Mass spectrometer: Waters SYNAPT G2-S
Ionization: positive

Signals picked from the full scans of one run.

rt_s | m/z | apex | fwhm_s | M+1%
688 | 471.287 | 4.0e2 | 28 | -
688 | 234.895 | 3.8e2 | 36 | -
688 | 414.267 | 3.7e2 | 64 | -
688 | 189.116 | 3.7e2 | 23 | -
688 | 504.845 | 3.7e2 | 188 | -
688 | 152.082 | 3.3e2 | 100 | -
688 | 533.222 | 2.4e2 | 44 | -
688 | 182.059 | 2.3e2 | 20 | -
688 | 231.099 | 2.1e2 | 100 | -
693 | 231.121 | 5.0e2 | 160 | -
693 | 190.110 | 3.4e2 | 52 | -
693 | 221.163 | 3.4e2 | 61 | -
693 | 168.113 | 3.4e2 | 68 | -
693 | 184.112 | 3.0e2 | 119 | -
693 | 273.132 | 2.9e2 | 71 | -
693 | 175.098 | 2.8e2 | 15 | -
693 | 308.206 | 2.5e2 | 36 | -
693 | 164.107 | 2.4e2 | 48 | -
693 | 844.783 | 2.0e2 | 36 | -
696 | 241.178 | 4.4e2 | 15 | -
696 | 546.824 | 3.5e2 | 97 | -
696 | 817.663 | 3.3e2 | 92 | -
696 | 429.320 | 3.3e2 | 84 | -
696 | 838.834 | 2.5e2 | 72 | -
696 | 445.171 | 2.1e2 | 51 | -
696 | 183.096 | 1.8e2 | 31 | -
700 | 640.442 | 1.2e3 | 15 | 39
700 | 187.094 | 6.2e2 | 160 | -
700 | 430.388 | 3.7e2 | 92 | -
700 | 189.054 | 3.2e2 | 20 | -
700 | 165.048 | 2.6e2 | 95 | -
700 | 231.147 | 2.6e2 | 36 | -
700 | 228.231 | 2.4e2 | 56 | -
704 | 122.097 | 1.8e3 | 228 | -
704 | 706.127 | 1.2e3 | 20 | -
704 | 787.582 | 6.1e2 | 36 | -
704 | 153.067 | 3.2e2 | 87 | -
704 | 207.125 | 2.8e2 | 31 | -
704 | 614.814 | 2.5e2 | 28 | -
704 | 556.855 | 2.2e2 | 36 | -
